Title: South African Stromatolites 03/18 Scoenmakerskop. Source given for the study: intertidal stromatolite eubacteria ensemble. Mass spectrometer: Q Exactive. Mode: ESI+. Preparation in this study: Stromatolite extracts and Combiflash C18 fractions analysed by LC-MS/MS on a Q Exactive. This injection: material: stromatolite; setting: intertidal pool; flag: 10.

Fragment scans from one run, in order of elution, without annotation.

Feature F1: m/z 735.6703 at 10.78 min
81.0690 21
83.0846 27
97.1001 28
109.0999 17
116.0707 205
121.1012 22
236.1496 77
237.1535 22
265.2531 26
334.3119 18
336.3264 18
380.3163 500
394.3311 19
439.3904 59
473.3704 19
735.6664 999

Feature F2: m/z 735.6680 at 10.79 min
81.0689 22
83.0844 35
97.0998 30
116.0691 209
121.0998 20
135.1167 19
236.1496 89
237.1531 28
265.2529 34
334.3109 26
336.3272 22
380.3162 553
394.3320 20
439.3900 77
735.6672 999

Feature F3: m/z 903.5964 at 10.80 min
465.2292 101
479.2442 511
480.2542 52
492.2534 38
493.2605 109
507.2748 72
531.2454 39
533.2547 54
537.2504 112
551.2661 385
552.2736 322
559.2324 38
565.2816 321
591.2590 66
593.2816 36
624.2966 193
625.3035 909
903.5974 999

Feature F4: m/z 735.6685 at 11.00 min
81.0687 18
83.0844 30
97.0999 28
116.0691 171
121.0996 20
236.1496 78
237.1528 30
265.2529 20
334.3110 19
336.3261 19
380.3163 488
439.3891 58
473.3683 15
735.6677 999

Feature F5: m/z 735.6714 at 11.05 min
83.0843 29
95.0839 23
97.0997 29
116.0689 177
121.0995 23
135.1149 20
236.1496 92
237.1533 24
265.2522 26
334.3113 20
336.3257 18
380.3163 522
439.3900 68
473.3678 22
648.5233 23
735.6687 999

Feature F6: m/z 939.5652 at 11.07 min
91.9028 44
497.2345 102
498.2407 41
501.2267 282
515.2432 101
525.2271 90
529.2588 43
553.2268 58
557.2512 316
573.2480 897
574.2552 112
585.2473 62
601.2445 87
629.2379 507
658.3477 46
659.3569 53
661.2644 411
939.5752 999

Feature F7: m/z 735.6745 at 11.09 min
83.0844 37
95.0841 25
97.0998 39
109.0998 18
116.0691 232
121.0997 20
135.1170 21
236.1496 99
237.1529 30
264.2694 18
265.2509 33
282.2796 31
334.3098 25
336.3266 26
380.3162 540
439.3896 72
555.5179 47
735.6675 999

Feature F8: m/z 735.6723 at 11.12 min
83.0843 31
97.0998 32
109.0998 20
116.0690 228
121.0995 22
236.1496 105
237.1524 33
265.2521 42
282.2800 22
334.3104 30
336.3269 27
380.3161 621
439.3895 73
473.3670 19
648.5248 24
735.6676 999

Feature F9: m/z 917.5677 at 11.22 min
91.9030 39
479.2446 68
493.2602 31
521.2217 45
537.2496 56
547.2325 57
551.2651 999
552.2717 217
579.2635 36
581.2388 248
607.2559 96
639.2830 246
641.2598 155
830.5643 44
885.5528 33
899.5214 36
917.5541 290

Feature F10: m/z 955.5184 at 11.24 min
91.9040 57
500.1858 86
518.1959 47
521.2169 90
525.1915 77
528.1790 66
543.2004 960
543.2851 48
561.2128 118
565.2090 80
575.2283 66
587.1900 72
597.2361 232
603.2199 145
619.2148 44
647.2111 485
679.2363 558
955.5190 999

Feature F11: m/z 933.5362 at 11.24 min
91.9025 30
295.1448 40
313.2752 91
314.2762 33
503.2421 35
527.2340 137
542.2150 68
555.2241 107
583.2162 85
587.2558 87
597.2365 33
599.2141 83
600.2210 49
615.2457 999
623.2484 46
657.2537 56
891.5209 225

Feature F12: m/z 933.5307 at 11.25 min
91.9028 78
313.2739 163
314.2794 93
527.2303 96
529.2188 59
542.2157 71
555.2264 87
583.2207 96
587.2492 99
600.2213 77
605.2498 58
615.2452 999
623.2502 101
639.2458 81
655.2462 61
657.2595 72
891.5355 230
933.5357 102

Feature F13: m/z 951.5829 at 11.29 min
91.9018 35
166.0865 36
227.1180 49
243.1488 64
271.1440 104
285.1601 999
296.1520 56
339.1705 33
673.2864 115
911.6705 35
951.5839 229

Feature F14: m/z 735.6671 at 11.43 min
81.0690 23
83.0846 31
88.0747 17
95.0844 27
97.1001 34
109.1001 20
116.0707 221
121.1012 24
135.1170 19
236.1496 69
237.1514 17
265.2529 30
334.3104 29
336.3252 26
380.3162 566
439.3900 80
648.5248 30
735.6656 999

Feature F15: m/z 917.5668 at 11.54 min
500.2207 86
517.2243 78
519.2366 81
530.2308 91
535.2336 75
547.2348 108
551.2644 158
561.2516 277
563.2292 577
581.2421 66
589.2452 266
591.2229 164
621.2712 653
623.2508 999
639.2830 330
641.2623 301
899.5660 172
917.5735 167

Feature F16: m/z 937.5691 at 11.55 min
297.1603 66
298.1682 35
529.2463 188
544.2313 62
557.2401 141
585.2344 122
589.2664 70
602.2383 34
617.2611 999
895.5585 152

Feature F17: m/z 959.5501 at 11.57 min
502.1992 55
517.2220 34
520.2147 36
523.2368 59
527.2057 65
530.1981 36
545.2163 751
563.2274 104
567.2206 44
577.2426 61
587.2280 38
589.2090 44
599.2509 177
605.2368 113
631.2156 31
649.2278 257
681.2528 482
959.5508 999

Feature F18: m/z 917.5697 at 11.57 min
500.2231 90
515.2428 55
519.2419 85
530.2293 108
535.2336 57
545.2568 88
546.2292 65
551.2713 116
561.2502 346
563.2272 129
589.2460 296
621.2714 999
623.2501 359
638.2734 65
639.2817 430
641.2603 112
899.5648 142
917.5699 106

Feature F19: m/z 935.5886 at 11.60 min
423.2177 72
437.2347 71
451.2531 146
463.2097 65
465.2264 106
475.2081 81
479.2440 79
509.2571 75
519.2397 226
536.2413 157
537.2509 139
551.2662 619
553.2806 221
565.2443 76
597.2730 89
639.2822 751
657.2927 106
935.5891 999

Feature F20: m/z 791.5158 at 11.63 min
236.1497 124
371.2936 36
424.9357 40
501.3981 49
509.2708 108
537.3015 97
581.0122 37
791.5243 999

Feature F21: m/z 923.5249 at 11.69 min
484.1854 37
526.1962 54
527.2042 136
528.2141 30
571.2319 999
627.2029 36
645.2137 42
647.2479 82
923.5291 108

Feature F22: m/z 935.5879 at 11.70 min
423.2169 78
437.2368 68
451.2557 150
465.2249 100
475.2151 71
479.2435 92
509.2548 65
519.2388 187
523.2694 66
536.2417 159
537.2516 118
551.2661 588
553.2834 172
565.2438 97
597.2651 59
639.2816 691
657.2977 111
935.5891 999

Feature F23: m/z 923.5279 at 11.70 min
484.1868 31
526.1987 42
527.2066 164
528.2145 41
571.2319 999
627.2021 47
645.2168 71
647.2488 106
923.5303 135

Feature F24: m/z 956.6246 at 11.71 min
546.2863 108
573.1978 31
590.2767 46
591.3190 68
604.2927 94
618.3080 368
619.3156 999
678.3315 285
897.6139 241
956.6265 696

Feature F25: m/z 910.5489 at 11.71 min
499.1980 346
501.1762 32
537.2244 41
538.2291 51
543.1879 34
555.2361 48
556.2402 88
571.2231 33
581.2175 73
582.2204 119
588.2701 33
600.2262 47
631.2526 127
632.2501 999
910.5534 230

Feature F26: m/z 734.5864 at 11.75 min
113.0595 57
144.1011 40
236.1494 251
369.2998 34
391.2786 75
456.3635 46
474.3763 87
496.3601 49
647.5221 999
660.5549 228
734.5887 982

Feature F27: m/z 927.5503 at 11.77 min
529.2104 95
571.2191 999
588.2256 65
589.2324 177
599.2176 34
612.2438 31
617.2266 65
631.2401 99
634.2268 34
649.2491 273
859.6042 30

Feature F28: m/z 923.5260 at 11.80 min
91.9055 134
149.8054 65
389.6791 66
439.4992 63
526.1998 102
527.2046 193
554.2288 67
555.2384 178
557.2513 187
561.3735 69
567.1718 68
571.2319 999
627.2098 127
645.2085 361
647.2534 99
675.6460 87
787.6249 71
923.5314 479

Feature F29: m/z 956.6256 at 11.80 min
531.2661 39
546.2864 152
590.2803 58
591.3223 98
604.2936 100
618.3086 350
619.3160 999
678.3297 259
897.6115 236
956.6262 690

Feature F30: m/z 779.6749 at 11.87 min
85.0287 52
91.9044 53
144.1018 129
162.1124 60
236.1497 999
237.1529 250
482.3811 52
483.3887 96
496.2954 97
496.4028 69
497.3004 88
497.4024 109
500.3972 124
501.4003 164
514.4113 179
515.4149 329
524.3275 71
525.3266 67

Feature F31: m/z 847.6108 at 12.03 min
91.9020 17
91.9070 17
216.0774 12
285.7842 12
350.2188 14
435.7468 12
444.0107 13
463.2496 17
513.3540 13
521.3041 13
549.3198 18
551.3027 32
577.3201 50
775.5800 17
801.6080 15
803.5848 137
829.6012 140
847.6092 999

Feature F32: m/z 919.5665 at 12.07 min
467.2086 152
482.0341 40
482.2312 48
505.2234 408
523.2315 126
549.2131 44
553.2437 57
554.2511 138
567.2211 392
581.2799 382
582.2459 104
609.2438 149
622.2739 95
623.2709 148
639.2724 56
640.2886 204
641.2646 999
901.5640 81

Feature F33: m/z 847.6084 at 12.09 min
88.9322 10
91.9047 23
95.0859 8
409.0874 11
463.2497 17
549.3268 13
551.3032 28
568.2959 13
577.3188 22
711.5494 12
801.6074 29
803.5809 106
829.5979 181
847.6091 999

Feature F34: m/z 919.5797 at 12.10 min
75.0443 62
467.2106 69
505.2238 214
507.2411 55
523.2341 66
535.2371 87
554.2506 107
567.2197 189
581.2792 752
582.2499 65
590.2501 43
594.2465 66
609.2719 243
622.2761 118
623.2753 136
640.2886 409
641.2947 999
919.5897 872

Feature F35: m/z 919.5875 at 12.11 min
75.0443 68
461.2015 37
505.2257 135
507.2412 97
523.2364 60
535.2341 85
554.2530 50
567.2177 111
581.2778 762
594.2472 118
609.2711 211
621.2656 38
622.2756 112
623.2772 148
640.2898 387
641.2969 999
901.5733 53
919.5908 884

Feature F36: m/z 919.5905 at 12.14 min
75.0443 43
505.2208 40
507.2399 105
508.2467 44
535.2325 63
567.2624 51
581.2764 825
594.2485 93
609.2715 233
621.2720 37
622.2731 76
623.2767 111
640.2891 412
641.2976 999
901.5809 35
919.5937 898

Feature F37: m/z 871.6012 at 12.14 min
91.9053 8
335.0964 11
448.8373 7
459.2166 8
460.2184 7
461.2335 11
519.2401 8
533.2553 121
592.2672 48
593.2770 146
629.3900 20
709.5613 21
739.5327 13
803.5641 12
835.0188 8
836.3235 7
853.5547 8
871.6099 999

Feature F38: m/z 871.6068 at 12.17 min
91.9065 12
129.8791 8
176.9555 8
225.0283 8
228.2560 7
322.7654 9
333.0798 9
335.0957 14
459.2159 20
533.2549 147
592.2697 42
593.2770 135
629.3851 20
655.7084 9
709.5598 18
736.8644 9
739.5308 13
871.6100 999

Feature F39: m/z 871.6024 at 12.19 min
161.9188 9
335.0960 18
460.2245 12
533.2535 133
592.2681 64
593.2761 132
597.1112 11
629.3881 35
709.5554 16
871.6096 999

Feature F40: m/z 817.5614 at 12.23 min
451.2129 83
465.2324 78
466.2391 32
477.2651 31
495.2756 35
538.2584 322
539.2656 999
817.5612 684

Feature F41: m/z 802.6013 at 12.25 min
85.0287 46
113.0599 47
140.0683 270
347.2190 294
417.2957 117
561.4121 44
681.5440 340
699.5197 42
715.5079 999
728.6030 44
740.6148 54
743.5009 52

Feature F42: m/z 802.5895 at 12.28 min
85.0286 41
113.0597 66
140.0683 229
347.2191 298
417.2997 120
459.2730 34
561.4120 30
681.5431 291
699.5334 41
714.5709 38
715.5087 999
740.6103 38
743.5148 37
802.6016 422

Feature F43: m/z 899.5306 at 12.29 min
81.0702 34
489.1934 31
521.2186 133
563.2292 999
581.2399 195
622.2439 108
623.2507 739
857.5199 48
899.5266 86

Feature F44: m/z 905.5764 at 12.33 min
479.2075 117
489.2293 166
506.2331 116
507.2029 239
517.2236 575
519.2007 323
551.2263 326
552.2350 107
553.2469 345
561.2070 180
579.2242 523
580.2327 486
594.2463 170
595.2552 544
626.2733 182
627.2817 677
873.5443 160
905.5767 999

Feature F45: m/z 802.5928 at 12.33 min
91.9046 32
113.0597 51
140.0683 254
347.2199 277
377.3050 39
417.2993 83
459.2738 49
561.4111 75
681.5439 398
715.5071 999
734.5784 30
740.6109 63
743.5076 40

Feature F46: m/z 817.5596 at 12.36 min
451.2146 67
465.2302 105
466.2364 48
477.2662 36
538.2579 403
539.2656 999
696.5645 37
817.5605 747

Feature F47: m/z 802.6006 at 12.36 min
113.0597 41
140.0683 293
184.0735 37
347.2190 241
417.2970 127
459.2733 35
561.4134 51
681.5426 461
699.5208 49
714.5652 37
715.5081 999
740.6237 42

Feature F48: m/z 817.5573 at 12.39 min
140.0680 47
451.2125 72
465.2285 103
466.2354 41
495.2764 37
538.2569 310
539.2656 999
696.5621 51
817.5609 712

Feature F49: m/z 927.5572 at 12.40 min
91.9027 73
91.9081 41
202.0412 41
371.3893 39
529.1846 286
530.2280 100
571.2145 65
601.2028 61
602.2137 999
617.2377 599
649.2616 61
653.2238 51
681.1757 41
772.0136 44
927.5607 472

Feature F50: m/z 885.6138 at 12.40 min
91.9028 65
240.8778 61
278.6967 62
335.0949 80
459.2196 95
519.2452 76
533.2541 326
547.2344 999
577.5117 63
591.2631 80
592.2693 150
593.2789 400
606.2502 246
607.2541 684
609.2609 85
643.4056 137
723.5842 152
753.5571 230

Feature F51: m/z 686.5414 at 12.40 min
236.1492 25
444.3197 636
686.5426 999

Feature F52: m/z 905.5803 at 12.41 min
479.2073 195
489.2282 144
506.2324 140
507.2007 225
517.2240 520
519.2012 391
551.2294 300
552.2390 133
553.2446 393
561.2133 165
579.2241 516
580.2313 476
594.2495 171
595.2557 523
626.2748 211
627.2811 729
873.5472 179
905.5787 999

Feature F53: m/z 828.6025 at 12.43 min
81.0700 35
83.0859 47
91.9037 78
95.0854 78
97.1014 42
121.1014 45
339.2896 378
347.2190 205
548.2399 65
549.2479 198
550.2529 286
587.4246 34
603.5359 126
673.5356 97
725.5305 62
741.5278 999
760.6061 89
769.5215 63

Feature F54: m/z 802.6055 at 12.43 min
85.0284 33
113.0602 45
140.0683 410
327.2911 43
339.2881 33
347.2199 214
377.3060 44
417.2968 175
524.2724 37
561.4117 49
681.5428 537
685.5399 52
699.5350 30
715.5074 999
728.6149 34
740.6150 102
743.5070 78

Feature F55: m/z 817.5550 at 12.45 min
140.0678 53
231.1779 31
451.2137 61
465.2278 74
466.2349 48
538.2573 346
539.2657 999
696.5594 62
817.5609 737

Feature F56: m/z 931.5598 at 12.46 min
81.0700 41
83.0859 31
505.2236 37
531.2382 88
549.2498 105
561.2518 97
577.1545 34
577.2450 543
595.2564 53
605.2414 165
637.2665 999
654.2681 65
655.2764 328
863.4882 32

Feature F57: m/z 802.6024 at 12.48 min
81.0699 37
95.0856 44
140.0682 527
327.2901 63
339.2893 41
347.2191 225
377.3054 42
417.2972 215
450.2356 47
523.2678 40
524.2701 46
681.5432 749
699.5291 80
715.5085 999
734.5864 38
740.6146 87
743.5081 42
802.6058 579

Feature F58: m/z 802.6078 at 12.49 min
91.9034 53
109.1012 47
113.0600 43
140.0682 592
327.2885 40
339.2894 75
347.2192 252
377.3033 40
391.2824 42
417.2967 206
523.2686 56
524.2738 56
681.5432 880
685.5342 78
699.5352 59
715.5081 999
740.6086 93
802.6066 680

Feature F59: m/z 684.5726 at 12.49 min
91.9033 25
144.1020 124
236.1495 680
282.2787 36
428.3362 40
432.3667 23
442.3524 138
446.3811 138
456.3674 47
460.3530 207
474.3769 151
684.5745 999

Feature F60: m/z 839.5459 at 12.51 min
449.2332 38
467.2802 38
479.2443 88
493.2623 86
523.2700 99
539.3022 50
549.2858 36
566.2891 290
567.2969 999
839.5460 656

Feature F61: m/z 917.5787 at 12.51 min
451.2497 91
463.2125 56
475.2092 63
503.2537 51
509.2592 41
519.2397 176
521.2595 43
536.2422 141
537.2512 116
551.2664 558
565.2448 139
576.2374 50
579.2604 50
608.2646 80
621.2715 200
638.2733 126
639.2819 999
917.5782 576

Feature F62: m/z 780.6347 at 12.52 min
81.0702 32
95.0859 30
100.0760 26
118.0862 182
144.1023 33
216.1240 31
236.1493 222
237.1544 28
252.1443 656
436.3813 34
454.3879 83
474.3817 28
498.3790 260
515.4155 24
516.3893 475
524.3586 48
762.5868 171
780.6425 999

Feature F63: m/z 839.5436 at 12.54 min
91.9025 69
118.9638 44
171.0104 48
258.0099 48
395.4387 64
489.0683 56
523.2703 103
554.0104 58
566.2896 338
567.2966 999
574.7308 56
777.9916 54
839.5455 691

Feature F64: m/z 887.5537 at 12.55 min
459.2180 85
460.2285 69
461.2322 75
475.2091 73
533.2556 999
547.2322 284
548.2372 854
549.2402 832
591.2578 60
592.2679 300
593.2762 893
606.2510 60
607.2526 300
608.2576 893
609.2629 788
725.5769 56
755.5538 71
869.5587 98

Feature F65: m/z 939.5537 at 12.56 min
91.9056 63
497.1782 166
543.2330 54
552.2142 119
556.1964 995
559.2303 70
567.2383 188
569.2045 94
570.2246 94
573.2290 51
574.2306 88
585.2476 113
587.2246 248
611.2291 58
617.2780 75
629.2285 999
661.2624 588
939.5610 422

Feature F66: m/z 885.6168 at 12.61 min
335.0951 15
447.2197 11
473.1956 19
519.2409 12
547.2339 314
579.2612 11
606.2477 62
607.2552 236
643.4020 26
723.5758 22
885.6295 999

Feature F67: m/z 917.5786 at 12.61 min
458.2103 166
485.1931 80
519.2408 110
530.2309 101
533.2558 131
551.2672 280
561.2499 188
565.2448 94
578.2524 81
579.2601 186
589.2448 116
590.2521 126
621.2708 999
623.2503 114
638.2736 167
639.2816 973
899.5683 171
917.5784 435

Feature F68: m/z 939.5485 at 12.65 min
513.1750 103
514.1815 107
525.2139 191
526.2164 292
543.2263 66
552.2128 93
555.1865 106
556.1937 425
567.2390 90
574.2488 69
585.2441 61
587.2152 58
601.2303 558
602.2327 999
629.2254 464
661.2615 257
880.5306 67
939.5620 220

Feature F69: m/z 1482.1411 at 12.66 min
85.0290 31
91.9038 58
259.9900 32
497.3103 148
503.4730 31
523.3238 61
725.5536 854
779.5643 999
878.9084 38

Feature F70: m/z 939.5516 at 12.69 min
513.1749 91
514.1784 119
525.2139 169
526.2173 272
543.2267 127
552.2137 290
556.1938 443
567.2374 251
574.2463 84
585.2471 176
587.2191 110
601.2299 589
602.2329 999
611.2257 137
617.2738 102
629.2255 494
661.2615 549
939.5615 408

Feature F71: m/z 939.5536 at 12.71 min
514.1789 120
525.2141 190
526.2178 271
543.2300 111
552.2131 491
556.1945 599
567.2373 450
574.2440 96
585.2479 339
587.2245 125
601.2302 619
602.2327 999
611.2279 206
617.2743 174
629.2258 587
643.2505 125
661.2620 861
939.5604 790

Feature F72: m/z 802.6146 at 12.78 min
91.9056 58
122.0577 38
140.0683 688
347.2225 43
377.3065 56
399.2881 40
417.2978 301
524.2755 35
681.5433 999
685.5383 96
699.5274 64
715.5140 452
734.5847 32
740.6161 136
743.5085 30
802.6144 747

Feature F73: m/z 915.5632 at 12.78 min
505.2236 60
506.2318 43
521.2184 218
579.2605 999
581.2394 120
607.2554 105
623.2510 64
638.2742 241
639.2818 959
857.5197 33
915.5632 530

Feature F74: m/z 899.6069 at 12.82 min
591.5322 180
767.5645 908
899.6094 999
